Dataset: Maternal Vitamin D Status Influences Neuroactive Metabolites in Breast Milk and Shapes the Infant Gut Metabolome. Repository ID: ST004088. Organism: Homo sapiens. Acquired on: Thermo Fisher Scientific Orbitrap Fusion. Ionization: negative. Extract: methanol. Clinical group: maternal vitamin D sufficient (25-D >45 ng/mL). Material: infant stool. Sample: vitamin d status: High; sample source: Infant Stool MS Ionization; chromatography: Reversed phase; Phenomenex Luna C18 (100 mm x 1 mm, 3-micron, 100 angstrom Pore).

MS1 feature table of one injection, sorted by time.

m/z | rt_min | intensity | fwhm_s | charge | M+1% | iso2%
193.8156 | 3.11 | 3.7e4 | 7 | - | - | -
519.0332 | 3.11 | 3.5e4 | 7 | 1 | 16 | -
256.9975 | 3.11 | 3.4e4 | 12 | - | - | -
217.8656 | 3.11 | 3.1e4 | 11 | - | - | -
260.0125 | 3.13 | 2.8e4 | 14 | - | - | -
110.9852 | 3.15 | 5.4e4 | 5 | - | - | -
225.8973 | 3.15 | 5.3e4 | 15 | - | - | -
259.0050 | 3.16 | 2.8e4 | 8 | - | - | -
289.0235 | 3.17 | 5.5e4 | 12 | 1 | 10 | -
119.0349 | 3.17 | 4.7e4 | 24 | - | - | -
419.0500 | 3.17 | 2.0e4 | 15 | - | - | -
231.0180 | 3.18 | 3.5e4 | 11 | - | - | -
145.0506 | 3.21 | 6.5e4 | 30 | - | - | -
117.0193 | 3.21 | 6.0e4 | 14 | - | - | -
118.9985 | 3.21 | 4.9e4 | 30 | - | - | -
112.9855 | 3.21 | 3.9e4 | 11 | - | - | -
124.9913 | 3.21 | 3.3e4 | 2 | - | - | -
170.9969 | 3.22 | 5.8e4 | 2 | - | - | -
110.9852 | 3.24 | 6.4e4 | 6 | - | - | -
144.0666 | 3.24 | 6.6e4 | 19 | - | - | -
117.9286 | 3.24 | 6.3e4 | 14 | - | - | -
124.9913 | 3.27 | 5.9e4 | 5 | - | - | -
261.9782 | 3.27 | 5.8e4 | 15 | - | - | -
229.0023 | 3.27 | 2.2e4 | 11 | - | - | -
157.0255 | 3.28 | 7.6e4 | 5 | - | - | -
207.9312 | 3.28 | 3.7e4 | 15 | - | - | -
113.0356 | 3.28 | 3.4e4 | 5 | - | - | -
110.9852 | 3.29 | 5.4e4 | 14 | - | - | -
202.0713 | 3.29 | 1.8e4 | 7 | - | - | -
191.0197 | 3.31 | 5.0e4 | 21 | - | - | -
112.9855 | 3.31 | 4.3e4 | 8 | - | - | -
144.0666 | 3.32 | 6.9e4 | 3 | - | - | -
190.9285 | 3.32 | 4.4e4 | 14 | - | - | -
307.9835 | 3.34 | 2.1e4 | 15 | - | - | -
144.0666 | 3.36 | 6.5e4 | 2 | - | - | -
117.0192 | 3.37 | 7.1e4 | 11 | - | - | -
121.0294 | 3.38 | 4.7e4 | 17 | - | - | -
146.9386 | 3.38 | 3.2e4 | 12 | - | - | -
105.0192 | 3.38 | 2.8e4 | 13 | - | - | -
202.0712 | 3.39 | 1.9e4 | 6 | - | - | -
113.0356 | 3.43 | 6.2e4 | 12 | - | - | -
533.1724 | 3.43 | 4.0e4 | 11 | - | - | -
325.1137 | 3.43 | 3.7e4 | 9 | 1 | 15 | -
256.9507 | 3.43 | 2.2e4 | 13 | - | - | -
415.1091 | 3.44 | 4.2e4 | 8 | 1 | 17 | -
443.0497 | 3.44 | 2.2e4 | 7 | 1 | 20 | -
243.0622 | 3.45 | 7.9e4 | 7 | - | - | -
233.9468 | 3.45 | 7.6e4 | 21 | 1 | 6 | -
373.0633 | 3.45 | 3.7e4 | 10 | 1 | 16 | -
144.9593 | 3.45 | 2.2e4 | 14 | - | - | -
299.9685 | 3.45 | 1.8e4 | 7 | - | - | -
111.0199 | 3.45 | 1.1e5 | 6 | 1 | 5 | -
188.9492 | 3.45 | 4.4e4 | 20 | - | - | -
468.0570 | 3.46 | 2.6e4 | 6 | 1 | 15 | -
577.1980 | 3.46 | 2.5e4 | 6 | - | - | -
321.9989 | 3.46 | 2.2e4 | 13 | - | - | -
164.0578 | 3.46 | 2.0e4 | 5 | - | - | -
310.1142 | 3.47 | 4.7e4 | 12 | - | - | -
160.0615 | 3.47 | 3.0e4 | 8 | - | - | -
464.9422 | 3.47 | 2.4e4 | 8 | - | - | -
269.0879 | 3.48 | 1.2e5 | 11 | 1 | 10 | -
339.0928 | 3.48 | 5.5e4 | 8 | 1 | 14 | -
259.8718 | 3.48 | 1.8e4 | 14 | - | - | -
232.9754 | 3.49 | 8.7e4 | 8 | 1 | 7 | 29
187.0724 | 3.49 | 8.3e4 | 7 | 1 | 8 | -
253.0930 | 3.49 | 7.2e4 | 10 | 1 | 8 | -
251.0773 | 3.49 | 3.9e4 | 12 | - | - | -
201.0381 | 3.49 | 2.4e4 | 9 | - | - | -
171.9469 | 3.49 | 1.8e4 | 13 | - | - | -
243.9681 | 3.50 | 1.2e5 | 7 | 1 | 5 | -
229.9723 | 3.50 | 3.8e4 | 8 | - | - | -
323.0068 | 3.50 | 2.7e4 | 6 | - | - | -
217.0120 | 3.50 | 2.1e4 | 7 | - | - | -
325.0535 | 3.50 | 2.1e4 | 6 | - | - | -
232.9391 | 3.50 | 2.0e4 | 13 | - | - | -
187.9777 | 3.50 | 1.9e4 | 8 | - | - | -
117.0192 | 3.52 | 6.6e4 | 7 | - | - | -
493.1424 | 3.52 | 2.5e4 | 6 | 1 | 21 | -
117.9286 | 3.53 | 6.2e4 | 8 | - | - | -
167.0168 | 3.54 | 2.5e4 | 3 | - | - | -
167.0167 | 3.55 | 1.8e4 | 6 | - | - | -
167.0249 | 3.55 | 2.5e4 | 6 | - | - | -
312.9727 | 3.55 | 2.0e4 | 85 | - | - | -
144.0666 | 3.56 | 6.6e4 | 22 | - | - | -
129.0193 | 3.57 | 6.0e4 | 3 | - | - | -
183.0159 | 3.58 | 7.8e4 | 4 | - | - | -
215.0673 | 3.58 | 3.4e4 | 9 | - | - | -
399.9956 | 3.59 | 1.1e5 | 7 | 1 | 10 | -
257.0165 | 3.59 | 9.8e4 | 11 | 1 | 10 | -
350.1089 | 3.59 | 9.4e4 | 12 | 1 | 16 | -
630.1202 | 3.59 | 7.7e4 | 12 | 1 | 20 | -
168.0181 | 3.59 | 7.0e4 | 10 | - | - | -
166.0133 | 3.59 | 5.5e4 | 11 | - | - | -
477.9925 | 3.59 | 3.8e4 | 5 | 1 | 19 | -
468.0677 | 3.59 | 3.3e4 | 7 | - | - | -
356.9772 | 3.59 | 2.4e4 | 9 | - | - | -
336.0463 | 3.59 | 2.3e4 | 6 | - | - | -
355.9693 | 3.59 | 4.0e4 | 9 | - | - | -
267.9465 | 3.59 | 2.3e4 | 10 | 1 | 16 | -
229.0215 | 3.59 | 2.1e4 | 11 | - | - | -
169.0252 | 3.61 | 2.8e4 | 12 | - | - | -
117.9286 | 3.63 | 6.2e4 | 3 | - | - | -
315.0581 | 3.64 | 9.5e4 | 9 | 1 | 11 | -
183.0159 | 3.64 | 8.3e4 | 11 | 1 | 7 | -
367.9693 | 3.64 | 1.9e4 | 10 | - | - | -
311.9434 | 3.65 | 3.2e4 | 9 | - | - | -
312.9512 | 3.65 | 3.0e4 | 10 | - | - | -
280.1037 | 3.65 | 2.8e4 | 12 | - | - | -
289.9730 | 3.65 | 2.3e4 | 12 | - | - | -
167.0255 | 3.65 | 2.3e4 | 7 | - | - | -
145.0506 | 3.67 | 4.8e4 | 4 | - | - | -
161.0456 | 3.68 | 2.7e4 | 207 | - | - | -
202.0712 | 3.68 | 2.3e4 | 8 | - | - | -
123.0087 | 3.69 | 2.0e4 | 3 | - | - | -
460.0767 | 3.72 | 1.8e4 | 12 | - | - | -
246.9550 | 3.72 | 4.1e4 | 15 | - | - | -
174.0408 | 3.74 | 5.2e4 | 19 | 1 | 9 | -
121.0294 | 3.74 | 4.5e4 | 5 | - | - | -
144.0666 | 3.75 | 6.8e4 | 6 | - | - | -
277.9366 | 3.77 | 2.4e4 | 16 | - | - | -
215.0231 | 3.80 | 3.5e4 | 12 | - | - | -
117.0192 | 3.84 | 6.4e4 | 17 | 1 | 6 | -
112.9855 | 3.85 | 4.4e4 | 22 | - | - | -
118.9985 | 3.85 | 3.4e4 | 11 | - | - | -
261.8510 | 3.85 | 2.3e4 | 23 | - | - | -
145.0506 | 3.86 | 5.5e4 | 9 | - | - | -
190.9285 | 3.88 | 6.6e4 | 26 | 1 | 4 | -
156.0302 | 3.88 | 4.9e4 | 17 | 1 | 9 | -
256.0940 | 3.88 | 3.6e4 | 14 | - | - | -
129.0557 | 3.89 | 9.7e4 | 75 | - | - | -
145.9308 | 3.89 | 7.1e4 | 26 | - | - | -
144.0666 | 3.89 | 7.0e4 | 6 | - | - | -
207.9312 | 3.89 | 5.9e4 | 17 | - | - | -
276.0176 | 3.89 | 3.3e4 | 31 | - | - | -
231.8948 | 3.89 | 1.9e4 | 26 | - | - | -
261.9782 | 3.90 | 4.9e4 | 19 | - | - | -
163.0612 | 3.91 | 6.6e4 | 2 | - | - | -
146.9386 | 3.92 | 4.0e4 | 19 | - | - | -
597.0974 | 3.94 | 3.2e4 | 26 | 1 | 23 | -
218.0670 | 3.94 | 2.4e4 | 16 | - | - | -
233.9308 | 3.94 | 2.3e4 | 28 | - | - | -
307.9835 | 3.94 | 2.3e4 | 19 | - | - | -
233.0667 | 3.95 | 8.2e4 | 20 | 1 | 10 | -
117.9286 | 3.95 | 8.0e4 | 36 | - | - | -
129.0193 | 3.95 | 5.1e4 | 4 | - | - | -
352.8532 | 3.95 | 3.3e4 | 17 | - | - | -
275.0099 | 3.95 | 2.8e4 | 19 | - | - | -
123.0087 | 3.95 | 2.2e4 | 17 | - | - | -
330.0498 | 3.95 | 2.2e4 | 12 | - | - | -
144.0666 | 3.98 | 7.1e4 | 4 | - | - | -
112.9855 | 3.98 | 4.5e4 | 8 | - | - | -
117.0192 | 3.99 | 6.3e4 | 3 | - | - | -
145.0506 | 3.99 | 5.7e4 | 5 | - | - | -
121.0294 | 4.00 | 5.2e4 | 11 | - | - | -
128.0352 | 4.02 | 9.6e4 | 3 | - | - | -
200.0566 | 4.02 | 1.9e4 | 17 | - | - | -
144.0666 | 4.05 | 6.4e4 | 4 | - | - | -
111.0087 | 4.07 | 5.9e4 | 4 | - | - | -
144.0666 | 4.09 | 5.7e4 | 3 | - | - | -
425.0049 | 4.09 | 3.0e4 | 10 | - | - | -
333.9626 | 4.10 | 1.9e4 | 24 | - | - | -
474.9510 | 4.11 | 2.0e4 | 14 | - | - | -
145.0506 | 4.13 | 5.0e4 | 6 | - | - | -
111.0087 | 4.14 | 1.0e5 | 4 | - | - | -
191.0145 | 4.15 | 1.9e4 | 4 | - | - | -
157.9672 | 4.15 | 1.9e4 | 12 | - | - | -
199.9414 | 4.16 | 8.8e4 | 27 | 1 | 6 | -
202.0715 | 4.16 | 1.9e4 | 9 | - | - | -
201.9572 | 4.17 | 2.3e4 | 27 | - | - | -
290.9446 | 4.18 | 1.2e5 | 25 | - | - | -
279.9078 | 4.18 | 2.0e4 | 23 | - | - | -
161.9621 | 4.18 | 1.8e4 | 29 | - | - | -
243.9312 | 4.19 | 6.9e4 | 18 | - | - | -
173.0091 | 4.19 | 3.6e4 | 18 | - | - | -
333.9262 | 4.20 | 1.2e5 | 30 | - | - | -
111.0087 | 4.20 | 1.1e5 | 6 | - | - | -
488.8697 | 4.20 | 5.4e4 | 17 | 1 | 14 | -
184.9548 | 4.20 | 4.8e4 | 19 | - | - | -
285.9423 | 4.20 | 2.4e4 | 30 | - | - | -
366.4000 | 4.20 | 1.8e4 | 15 | 2 | 32 | -
117.0192 | 4.21 | 6.4e4 | 4 | - | - | -
145.0506 | 4.21 | 4.6e4 | 4 | - | - | -
287.9414 | 4.22 | 7.9e4 | 31 | - | - | -
155.0098 | 4.22 | 7.2e4 | 5 | - | - | -
121.0294 | 4.22 | 5.1e4 | 7 | - | - | -
111.0199 | 4.22 | 4.3e4 | 6 | - | - | -
245.9469 | 4.23 | 1.2e5 | 29 | 1 | 7 | -
372.9734 | 4.23 | 4.2e4 | 15 | 1 | 11 | -
129.0386 | 4.24 | 1.8e4 | 20 | - | - | -
157.9672 | 4.24 | 1.8e4 | 15 | - | - | -
145.0506 | 4.25 | 4.4e4 | 8 | - | - | -
111.0087 | 4.26 | 8.7e4 | 4 | - | - | -
152.0295 | 4.27 | 4.1e4 | 19 | - | - | -
155.0098 | 4.28 | 8.1e4 | 9 | - | - | -
213.0074 | 4.28 | 5.5e4 | 13 | - | - | -
395.9643 | 4.28 | 2.2e4 | 15 | - | - | -
117.0192 | 4.30 | 5.7e4 | 5 | - | - | -
111.0087 | 4.31 | 7.8e4 | 3 | - | - | -
121.0294 | 4.31 | 4.2e4 | 5 | - | - | -
133.0506 | 4.32 | 2.6e4 | 5 | - | - | -
243.0623 | 4.33 | 6.8e4 | 19 | - | - | -
121.0294 | 4.33 | 4.6e4 | 4 | - | - | -
389.8615 | 4.33 | 4.5e4 | 39 | - | - | -
160.0616 | 4.35 | 3.5e4 | 17 | - | - | -
118.9985 | 4.37 | 2.5e4 | 9 | - | - | -
476.0371 | 4.38 | 1.9e4 | 13 | - | - | -
155.0462 | 4.40 | 2.3e4 | 20 | - | - | -
131.0713 | 4.42 | 2.6e4 | 244 | - | - | -
145.0142 | 4.43 | 7.9e4 | 15 | 1 | 6 | -
144.0666 | 4.43 | 6.1e4 | 7 | - | - | -
111.0087 | 4.44 | 5.0e4 | 10 | - | - | -
190.9285 | 4.45 | 5.3e4 | 5 | - | - | -
133.0506 | 4.45 | 5.0e4 | 18 | - | - | -
434.8589 | 4.46 | 4.1e4 | 42 | - | - | -
202.0715 | 4.46 | 2.0e4 | 7 | - | - | -
188.0565 | 4.49 | 1.1e5 | 4 | - | - | -
146.9386 | 4.51 | 4.0e4 | 5 | - | - | -
118.9985 | 4.51 | 2.8e4 | 64 | - | - | -
144.0666 | 4.52 | 6.5e4 | 3 | - | - | -
162.9824 | 4.53 | 3.6e4 | 119 | - | - | -
209.0667 | 4.53 | 1.0e5 | 59 | - | - | -
129.0557 | 4.54 | 9.5e4 | 42 | - | - | -
157.0506 | 4.56 | 2.3e4 | 188 | - | - | -
114.9340 | 4.58 | 3.2e4 | 47 | - | - | -
261.9782 | 4.58 | 2.4e4 | 82 | - | - | -
145.0506 | 4.59 | 5.3e4 | 18 | - | - | -
144.0666 | 4.60 | 6.8e4 | 5 | - | - | -
169.9927 | 4.61 | 2.5e4 | 246 | - | - | -
207.9312 | 4.61 | 6.0e4 | 22 | - | - | -
146.9386 | 4.62 | 4.2e4 | 4 | - | - | -
145.0142 | 4.63 | 4.3e4 | 6 | - | - | -
189.0598 | 4.65 | 2.1e4 | 19 | 1 | 16 | -
129.0557 | 4.67 | 9.6e4 | 8 | - | - | -
361.9575 | 4.68 | 3.7e4 | 19 | - | - | -
118.0226 | 4.68 | 2.0e4 | 22 | - | - | -
112.9855 | 4.70 | 4.4e4 | 31 | - | - | -
123.0087 | 4.70 | 2.2e4 | 54 | - | - | -
128.0353 | 4.73 | 2.9e4 | 21 | - | - | -
146.9386 | 4.75 | 4.2e4 | 7 | - | - | -
117.9286 | 4.75 | 7.4e4 | 47 | - | - | -
216.9442 | 4.75 | 4.2e4 | 21 | - | - | -
145.0506 | 4.76 | 5.1e4 | 8 | - | - | -
261.9418 | 4.77 | 8.7e4 | 24 | - | - | -
115.0036 | 4.80 | 2.4e4 | 25 | - | - | -
287.9574 | 4.80 | 1.8e4 | 15 | - | - | -
144.0666 | 4.81 | 6.8e4 | 7 | - | - | -
145.0506 | 4.81 | 4.8e4 | 3 | - | - | -
144.0666 | 4.83 | 6.6e4 | 3 | - | - | -
573.1668 | 4.83 | 2.3e4 | 33 | - | - | -
118.9268 | 4.83 | 2.1e4 | 90 | - | - | -
112.9855 | 4.84 | 4.1e4 | 5 | - | - | -
114.9340 | 4.86 | 3.3e4 | 20 | - | - | -
145.0506 | 4.87 | 4.6e4 | 3 | - | - | -
189.0405 | 4.88 | 2.2e4 | 25 | - | - | -
144.0666 | 4.89 | 6.5e4 | 2 | - | - | -
202.0714 | 4.89 | 2.2e4 | 5 | - | - | -
147.0299 | 4.90 | 5.2e4 | 5 | - | - | -
121.0294 | 4.93 | 5.4e4 | 34 | - | - | -
147.0298 | 4.96 | 9.9e4 | 4 | - | - | -
129.0557 | 4.99 | 1.0e5 | 7 | - | - | -
145.9308 | 4.99 | 7.3e4 | 11 | - | - | -
145.9308 | 5.03 | 7.7e4 | 3 | - | - | -
144.0666 | 5.03 | 6.6e4 | 7 | - | - | -
146.9386 | 5.03 | 5.6e4 | 15 | - | - | -
145.0506 | 5.04 | 4.9e4 | 5 | - | - | -
145.9308 | 5.09 | 7.9e4 | 5 | - | - | -
145.0506 | 5.09 | 5.0e4 | 4 | - | - | -
123.9464 | 5.11 | 2.2e4 | 134 | - | - | -
121.0294 | 5.13 | 5.3e4 | 13 | - | - | -
144.0666 | 5.13 | 6.8e4 | 4 | - | - | -
202.0844 | 5.13 | 1.8e4 | 18 | - | - | -
246.9549 | 5.14 | 2.0e4 | 20 | - | - | -
201.9572 | 5.14 | 1.8e4 | 25 | - | - | -
171.9105 | 5.15 | 1.9e4 | 195 | - | - | -
145.9308 | 5.16 | 7.7e4 | 3 | - | - | -
123.0087 | 5.18 | 2.2e4 | 63 | - | - | -
129.0557 | 5.20 | 1.0e5 | 9 | - | - | -
121.0294 | 5.21 | 5.2e4 | 6 | - | - | -
145.9308 | 5.21 | 7.1e4 | 2 | - | - | -
130.0509 | 5.21 | 1.9e4 | 31 | - | - | -
117.9286 | 5.23 | 7.5e4 | 61 | - | - | -
112.9855 | 5.23 | 4.3e4 | 12 | - | - | -
115.0400 | 5.23 | 2.9e4 | 33 | 1 | 8 | -
129.0557 | 5.24 | 9.8e4 | 2 | - | - | -
146.9386 | 5.26 | 6.0e4 | 16 | - | - | -
207.9312 | 5.26 | 8.4e4 | 35 | 1 | 3 | -
202.0715 | 5.26 | 1.8e4 | 4 | - | - | -
114.9340 | 5.30 | 3.2e4 | 23 | - | - | -
145.0506 | 5.32 | 4.9e4 | 10 | - | - | -
121.0294 | 5.32 | 4.9e4 | 6 | - | - | -
174.0772 | 5.33 | 2.1e4 | 23 | - | - | -
103.0400 | 5.36 | 2.3e4 | 34 | - | - | -
115.0400 | 5.39 | 2.7e4 | 5 | - | - | -
112.9855 | 5.39 | 4.3e4 | 3 | - | - | -
121.0294 | 5.40 | 5.5e4 | 11 | - | - | -
145.9308 | 5.42 | 8.6e4 | 12 | - | - | -
115.9206 | 5.42 | 1.9e4 | 32 | - | - | -
129.0557 | 5.43 | 9.9e4 | 15 | - | - | -
145.0506 | 5.43 | 5.1e4 | 4 | - | - | -
190.9285 | 5.45 | 1.0e5 | 62 | - | - | -
144.0666 | 5.46 | 7.2e4 | 7 | - | - | -
207.9311 | 5.47 | 9.1e4 | 13 | - | - | -
202.0846 | 5.47 | 1.8e4 | 13 | - | - | -
144.0666 | 5.52 | 6.6e4 | 6 | - | - | -
112.9855 | 5.52 | 4.4e4 | 3 | - | - | -
145.0506 | 5.53 | 5.0e4 | 6 | - | - | -
103.0400 | 5.53 | 2.3e4 | 22 | - | - | -
129.0557 | 5.54 | 9.9e4 | 3 | - | - | -
145.0506 | 5.57 | 4.8e4 | 3 | - | - | -
350.1089 | 5.59 | 2.8e4 | 21 | - | - | -
115.0400 | 5.60 | 2.9e4 | 11 | - | - | -
144.0666 | 5.61 | 7.2e4 | 7 | - | - | -
121.0294 | 5.61 | 5.7e4 | 5 | - | - | -
146.9386 | 5.62 | 6.1e4 | 17 | - | - | -
261.8510 | 5.62 | 4.7e4 | 159 | - | - | -
188.9129 | 5.62 | 2.9e4 | 174 | - | - | -
192.9288 | 5.62 | 2.0e4 | 57 | - | - | -
207.9312 | 5.63 | 9.3e4 | 23 | 1 | 4 | -
145.0506 | 5.65 | 4.5e4 | 4 | - | - | -
202.0711 | 5.65 | 2.2e4 | 7 | - | - | -
118.9925 | 5.65 | 1.8e4 | 354 | - | - | -
117.0192 | 5.70 | 7.3e4 | 17 | - | - | -
145.0506 | 5.71 | 4.9e4 | 8 | - | - | -
146.9386 | 5.73 | 5.9e4 | 8 | - | - | -
145.9308 | 5.73 | 9.2e4 | 20 | - | - | -
309.8562 | 5.73 | 2.6e4 | 147 | - | - | -
131.0713 | 5.74 | 2.4e4 | 30 | - | - | -
115.0400 | 5.76 | 3.1e4 | 7 | - | - | -
112.9855 | 5.77 | 4.2e4 | 6 | - | - | -
129.0557 | 5.79 | 1.0e5 | 12 | - | - | -
121.0294 | 5.79 | 5.3e4 | 11 | - | - | -
257.0780 | 5.80 | 2.4e4 | 26 | 1 | 15 | -
250.0582 | 5.81 | 2.6e4 | 19 | - | - | -
144.9232 | 5.82 | 2.5e4 | 147 | - | - | -
144.0666 | 5.83 | 6.2e4 | 2 | - | - | -
114.9340 | 5.85 | 3.1e4 | 7 | - | - | -
218.9862 | 5.85 | 2.1e4 | 153 | - | - | -
192.9288 | 5.85 | 2.0e4 | 6 | - | - | -
121.0294 | 5.85 | 5.6e4 | 9 | - | - | -
145.0506 | 5.85 | 5.1e4 | 7 | - | - | -
115.0400 | 5.85 | 2.8e4 | 4 | - | - | -
144.0666 | 5.86 | 6.9e4 | 3 | - | - | -
146.9386 | 5.86 | 6.6e4 | 8 | 1 | 3 | -
232.9026 | 5.91 | 4.2e4 | 188 | - | - | -
202.0844 | 5.91 | 1.8e4 | 9 | - | - | -
112.9855 | 5.92 | 4.1e4 | 4 | - | - | -
145.0506 | 5.93 | 4.4e4 | 3 | - | - | -
145.0506 | 5.96 | 4.6e4 | 2 | - | - | -
123.0087 | 5.97 | 2.3e4 | 5 | - | - | -
114.9340 | 5.98 | 2.8e4 | 16 | - | - | -
207.9311 | 6.00 | 8.5e4 | 4 | - | - | -
192.9288 | 6.00 | 1.9e4 | 53 | - | - | -
145.0506 | 6.02 | 4.7e4 | 4 | - | - | -
117.0192 | 6.03 | 6.9e4 | 14 | - | - | -
121.0294 | 6.03 | 5.7e4 | 10 | - | - | -
144.0666 | 6.04 | 7.0e4 | 7 | - | - | -
202.0713 | 6.04 | 2.0e4 | 4 | - | - | -
115.9206 | 6.05 | 2.0e4 | 65 | - | - | -
207.9311 | 6.07 | 9.2e4 | 12 | - | - | -
129.0557 | 6.11 | 1.1e5 | 7 | - | - | -
144.0666 | 6.11 | 6.6e4 | 6 | - | - | -
145.0506 | 6.11 | 4.7e4 | 6 | - | - | -
145.9308 | 6.12 | 9.0e4 | 23 | - | - | -
146.9386 | 6.12 | 6.2e4 | 16 | - | - | -
112.9855 | 6.12 | 4.5e4 | 11 | - | - | -
103.0400 | 6.12 | 2.2e4 | 24 | - | - | -
143.0349 | 6.13 | 1.9e4 | 42 | - | - | -
202.0716 | 6.13 | 2.3e4 | 5 | - | - | -
191.0197 | 6.14 | 9.5e4 | 2 | - | - | -
145.9308 | 6.17 | 8.3e4 | 18 | 1 | 5 | -
191.0197 | 6.18 | 1.1e5 | 8 | - | - | -
117.9286 | 6.18 | 6.0e4 | 2 | - | - | -
123.9464 | 6.18 | 2.2e4 | 85 | - | - | -
231.8948 | 6.19 | 2.7e4 | 188 | - | - | -
121.0294 | 6.19 | 5.1e4 | 5 | - | - | -
145.0506 | 6.20 | 4.8e4 | 2 | - | - | -
144.0666 | 6.22 | 7.3e4 | 3 | - | - | -
131.0349 | 6.22 | 2.5e4 | 47 | - | - | -
103.0400 | 6.22 | 3.1e4 | 7 | - | - | -
112.9855 | 6.23 | 4.8e4 | 7 | - | - | -
144.0666 | 6.24 | 6.9e4 | 3 | - | - | -
131.0713 | 6.24 | 2.4e4 | 23 | - | - | -
207.9311 | 6.25 | 8.1e4 | 3 | - | - | -
144.9918 | 6.25 | 2.1e4 | 6 | - | - | -
202.0713 | 6.26 | 2.1e4 | 4 | - | - | -
146.9386 | 6.27 | 5.7e4 | 7 | - | - | -
117.9286 | 6.27 | 5.9e4 | 3 | - | - | -
144.0666 | 6.30 | 6.0e4 | 2 | - | - | -
191.0197 | 6.30 | 9.4e4 | 2 | - | - | -
115.0400 | 6.30 | 3.1e4 | 6 | - | - | -
129.0557 | 6.31 | 1.1e5 | 4 | - | - | -
103.0400 | 6.31 | 3.6e4 | 6 | - | - | -
207.9312 | 6.33 | 8.9e4 | 14 | - | - | -
115.0400 | 6.33 | 3.0e4 | 4 | - | - | -
121.0294 | 6.33 | 5.4e4 | 7 | - | - | -
227.0674 | 6.33 | 4.1e4 | 30 | - | - | -
123.0087 | 6.34 | 2.3e4 | 33 | - | - | -
191.0197 | 6.35 | 9.5e4 | 4 | - | - | -
273.0730 | 6.36 | 5.6e4 | 30 | - | - | -
145.0506 | 6.37 | 5.6e4 | 10 | - | - | -
